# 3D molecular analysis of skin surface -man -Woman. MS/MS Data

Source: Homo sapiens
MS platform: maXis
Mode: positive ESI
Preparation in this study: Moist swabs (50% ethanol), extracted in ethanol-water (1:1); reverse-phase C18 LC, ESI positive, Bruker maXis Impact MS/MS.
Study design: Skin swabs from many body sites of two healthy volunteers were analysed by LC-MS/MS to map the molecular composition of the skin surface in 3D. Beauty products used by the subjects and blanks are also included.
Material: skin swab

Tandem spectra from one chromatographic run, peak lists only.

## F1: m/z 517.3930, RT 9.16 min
(515.366,63),
(514.807,36),
(503.308,46),
(490.403,39),
(447.207,36),
(381.307,46),
(363.905,36),
(323.148,51),
(316.008,47),
(315.004,100),
(313.981,38),
(270.984,45),
(255.162,53),
(247.205,43),
(243.933,40),
(233.118,100),
(226.967,52),
(226.955,37),
(162.903,40),
(145.122,40),
(135.005,71),
(120.043,41)

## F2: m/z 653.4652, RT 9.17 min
(651.775,70),
(650.656,51),
(645.225,47),
(635.370,57),
(611.371,70),
(561.029,55),
(539.377,47),
(517.391,50),
(516.968,59),
(509.420,100),
(471.303,65),
(451.386,68),
(417.239,75),
(413.427,90),
(332.183,54),
(309.994,50),
(293.246,53),
(270.977,70),
(255.160,45),
(226.954,96),
(158.961,59),
(142.908,52)

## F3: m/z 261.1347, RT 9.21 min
(259.107,26),
(259.081,82),
(258.966,40),
(258.886,100),
(249.925,50),
(218.148,62),
(175.068,78),
(119.079,80),
(97.953,100)

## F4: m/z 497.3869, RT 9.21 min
(497.380,100),
(495.400,9),
(495.290,9),
(495.261,9),
(495.245,10),
(494.534,11),
(465.509,8),
(458.954,9),
(430.911,8),
(381.058,6),
(360.916,12),
(333.007,7),
(315.008,10),
(297.899,7),
(244.854,10),
(233.069,12),
(226.953,19),
(185.995,6),
(173.998,11),
(142.939,9),
(134.998,8),
(121.015,8)

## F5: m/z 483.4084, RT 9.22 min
(483.409,100),
(481.410,27),
(481.353,21),
(481.261,100),
(481.130,19),
(480.813,28),
(480.511,21),
(480.314,30),
(479.464,19),
(464.436,20),
(436.323,21),
(425.319,24),
(397.014,21),
(374.952,21),
(367.051,21),
(348.996,19),
(305.946,19),
(277.934,23),
(273.124,20),
(218.960,23),
(163.933,17),
(88.880,23)

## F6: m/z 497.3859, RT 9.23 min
(497.381,100),
(495.812,7),
(495.269,7),
(494.882,6),
(494.377,9),
(494.302,5),
(459.828,7),
(458.941,6),
(455.303,5),
(451.375,4),
(435.899,5),
(429.169,6),
(362.914,6),
(359.035,4),
(338.276,5),
(297.000,5),
(294.946,9),
(240.103,8),
(226.947,20),
(217.106,6),
(203.011,6),
(158.961,7)

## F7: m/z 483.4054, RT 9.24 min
(483.406,100),
(481.833,17),
(481.340,44),
(481.257,89),
(480.829,50),
(480.333,27),
(443.301,22),
(441.301,20),
(437.879,22),
(413.260,39),
(379.001,19),
(368.903,13),
(365.288,24),
(363.279,21),
(349.186,28),
(325.869,13),
(322.987,20),
(311.071,24),
(283.174,30),
(173.088,24),
(159.092,13),
(150.974,26)

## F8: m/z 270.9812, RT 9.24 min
(269.196,45),
(269.152,19),
(244.904,4),
(241.190,25),
(210.160,44),
(208.998,24),
(198.099,34),
(188.938,16),
(171.083,38),
(136.912,25),
(136.003,41),
(135.001,100),
(132.982,38),
(123.117,19),
(110.069,36)

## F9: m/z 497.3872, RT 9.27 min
(495.400,31),
(495.303,33),
(495.263,36),
(495.227,44),
(452.945,38),
(427.361,38),
(386.070,34),
(364.197,23),
(364.019,27),
(362.941,27),
(360.035,31),
(359.043,32),
(345.898,23),
(294.940,27),
(293.978,31),
(292.925,37),
(271.978,34),
(226.953,100),
(226.915,32),
(213.909,24),
(185.922,42),
(135.007,31)

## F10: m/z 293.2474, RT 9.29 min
(293.248,75),
(291.160,17),
(274.963,15),
(274.224,20),
(273.226,17),
(232.889,17),
(226.948,13),
(169.102,13),
(162.147,16),
(161.140,21),
(160.133,100),
(159.034,5),
(158.961,30),
(142.121,20)

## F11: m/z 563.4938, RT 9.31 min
(561.406,68),
(561.143,54),
(560.896,44),
(560.274,49),
(546.613,46),
(537.960,52),
(496.318,43),
(430.920,65),
(406.981,48),
(371.354,41),
(362.922,79),
(359.035,46),
(357.156,44),
(315.008,41),
(313.312,84),
(256.274,45),
(226.944,83),
(198.233,40),
(156.975,46),
(141.169,52),
(139.148,100),
(111.938,49)

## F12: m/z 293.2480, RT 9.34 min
(291.133,10),
(274.231,10),
(273.210,21),
(249.139,5),
(239.071,6),
(228.943,11),
(226.939,11),
(223.028,13),
(221.012,7),
(162.146,8),
(162.055,2),
(161.137,24),
(160.130,100),
(158.961,13),
(142.119,15),
(102.091,12),
(82.928,13)

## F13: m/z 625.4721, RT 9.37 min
(625.464,100),
(623.373,11),
(623.044,15),
(622.900,26),
(622.404,15),
(589.084,12),
(421.878,15),
(420.887,17),
(393.200,12),
(381.062,13),
(355.953,11),
(355.676,17),
(352.899,17),
(348.253,14),
(315.011,11),
(304.771,11),
(301.216,17),
(280.262,12),
(270.968,10),
(233.175,15),
(183.016,12),
(132.991,12)

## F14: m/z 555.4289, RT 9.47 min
(553.380,100),
(553.289,52),
(553.170,43),
(551.841,51),
(546.701,43),
(537.462,45),
(520.326,45),
(519.986,49),
(518.473,57),
(517.484,53),
(455.299,48),
(451.383,44),
(423.306,54),
(352.905,65),
(314.993,47),
(300.350,45),
(281.015,48),
(270.984,62),
(242.007,46),
(200.950,51),
(134.995,44),
(132.982,45)

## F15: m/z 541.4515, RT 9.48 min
(539.836,20),
(539.605,20),
(539.452,30),
(539.397,21),
(539.277,24),
(538.556,19),
(530.939,47),
(517.285,32),
(512.250,25),
(485.265,21),
(481.235,24),
(406.777,26),
(375.002,24),
(362.922,25),
(300.002,31),
(270.978,100),
(270.313,22),
(268.970,21),
(236.790,20),
(229.124,26),
(135.002,20),
(105.070,34)

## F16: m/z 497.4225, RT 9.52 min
(497.417,100),
(495.604,3),
(495.303,3),
(494.573,2),
(494.267,4),
(478.780,2),
(461.033,2),
(457.344,3),
(431.217,3),
(430.927,2),
(418.122,3),
(362.929,2),
(359.054,3),
(324.900,4),
(305.160,3),
(294.966,3),
(294.934,3),
(294.888,3),
(291.015,2),
(226.950,18),
(135.002,9),
(82.077,3)

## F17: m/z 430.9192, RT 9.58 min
(429.383,11),
(429.323,55),
(429.285,9),
(429.240,17),
(429.178,8),
(428.398,19),
(428.364,8),
(428.304,10),
(315.011,11),
(310.275,7),
(294.947,10),
(291.035,8),
(227.074,3),
(226.990,2),
(226.952,100),
(211.142,11),
(184.968,11),
(158.968,12),
(116.135,3)

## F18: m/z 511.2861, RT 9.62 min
(511.281,43),
(509.271,27),
(509.200,19),
(508.567,21),
(508.335,32),
(507.432,25),
(459.286,33),
(427.933,30),
(374.925,26),
(351.104,28),
(346.962,30),
(340.031,29),
(316.011,36),
(314.997,30),
(309.992,24),
(309.024,26),
(303.143,32),
(270.973,58),
(241.997,20),
(207.947,36),
(142.937,100),
(135.005,35)

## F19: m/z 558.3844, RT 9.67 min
(558.385,100),
(556.456,45),
(556.278,65),
(555.846,47),
(555.315,52),
(555.208,41),
(555.030,41),
(540.229,48),
(512.921,47),
(499.231,40),
(482.428,40),
(474.926,39),
(426.366,39),
(423.951,53),
(357.894,51),
(286.945,49),
(264.931,38),
(235.992,41),
(233.069,46),
(226.957,56),
(216.921,41),
(158.967,46)

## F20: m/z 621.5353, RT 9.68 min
(619.528,42),
(619.481,52),
(619.440,36),
(619.379,45),
(371.354,28),
(359.028,30),
(314.321,32),
(313.310,92),
(270.983,36),
(255.264,51),
(252.186,28),
(233.173,100),
(217.083,27),
(211.101,28),
(198.217,34),
(197.233,73),
(175.135,28),
(172.003,33),
(135.003,28),
(127.145,27),
(125.146,39),
(117.094,66)

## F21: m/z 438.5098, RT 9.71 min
(436.274,60),
(435.231,79),
(371.151,64),
(371.097,43),
(369.072,83),
(369.041,85),
(368.850,64),
(354.187,62),
(353.914,81),
(329.057,70),
(329.021,72),
(328.894,66),
(300.005,66),
(297.769,43),
(271.328,79),
(270.323,74),
(236.996,77),
(214.259,100),
(187.222,74),
(186.221,49),
(173.075,64),
(149.020,89)

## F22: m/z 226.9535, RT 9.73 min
(225.120,35),
(225.051,42),
(198.026,7),
(197.103,26),
(186.990,30),
(184.095,29),
(183.963,27),
(183.091,78),
(176.969,32),
(159.969,32),
(158.961,100),
(146.094,38),
(90.979,30)

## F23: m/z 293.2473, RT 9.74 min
(291.134,7),
(277.132,6),
(271.794,6),
(271.096,9),
(266.164,9),
(229.021,11),
(226.952,13),
(161.134,8),
(160.132,100),
(158.956,9),
(142.129,11),
(112.959,4)

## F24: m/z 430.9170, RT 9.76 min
(429.367,20),
(429.325,32),
(429.276,13),
(429.194,14),
(428.390,13),
(428.364,11),
(428.275,12),
(362.945,22),
(342.789,12),
(319.189,10),
(311.291,17),
(294.939,11),
(228.958,13),
(227.953,13),
(226.952,100),
(224.186,13),
(201.916,18),
(184.887,15),
(158.969,18),
(132.876,9),
(116.107,11),
(100.030,15)

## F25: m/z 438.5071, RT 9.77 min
(438.504,100),
(436.481,14),
(435.845,5),
(421.825,10),
(378.773,12),
(369.014,15),
(367.918,10),
(343.973,12),
(315.166,14),
(287.974,16),
(270.319,20),
(264.944,12),
(261.184,17),
(258.972,12),
(247.186,5),
(242.287,27),
(241.276,10),
(214.250,19),
(212.242,15),
(210.108,12),
(154.032,10),
(135.000,9)

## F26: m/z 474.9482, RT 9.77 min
(474.950,43),
(473.346,89),
(473.272,28),
(472.357,36),
(472.241,27),
(431.010,36),
(406.949,31),
(401.129,35),
(394.788,45),
(392.364,31),
(384.882,31),
(364.916,32),
(341.063,50),
(338.970,38),
(320.143,34),
(314.993,36),
(312.790,34),
(272.993,44),
(270.978,100),
(241.907,37),
(134.995,36),
(106.896,30)

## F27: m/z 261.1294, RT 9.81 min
(261.131,100),
(259.226,7),
(259.143,11),
(259.085,12),
(189.834,4),
(177.065,11),
(155.056,8)

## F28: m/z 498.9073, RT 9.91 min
(497.396,20),
(496.787,25),
(496.512,20),
(496.319,24),
(496.290,21),
(495.586,20),
(459.363,17),
(456.828,18),
(430.904,52),
(426.164,23),
(371.219,18),
(366.015,21),
(365.448,21),
(364.938,18),
(363.925,26),
(362.975,19),
(362.934,64),
(360.915,23),
(319.808,29),
(294.941,35),
(226.952,100),
(158.967,23)

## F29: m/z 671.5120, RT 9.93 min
(670.009,55),
(669.623,39),
(669.498,62),
(668.609,52),
(668.412,41),
(665.322,36),
(653.079,38),
(651.371,36),
(647.891,51),
(644.790,47),
(594.715,40),
(537.897,35),
(362.229,37),
(355.074,59),
(331.034,36),
(315.002,55),
(312.300,44),
(311.293,66),
(283.260,55),
(270.979,100),
(226.946,37),
(219.113,37)

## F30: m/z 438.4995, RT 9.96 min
(438.504,100),
(436.527,8),
(436.216,25),
(435.273,9),
(427.238,8),
(422.754,10),
(406.753,6),
(380.763,16),
(371.066,10),
(315.004,15),
(312.910,13),
(301.158,6),
(299.775,21),
(280.049,10),
(270.886,12),
(266.138,16),
(242.286,12),
(215.087,10),
(173.059,10),
(125.869,2)
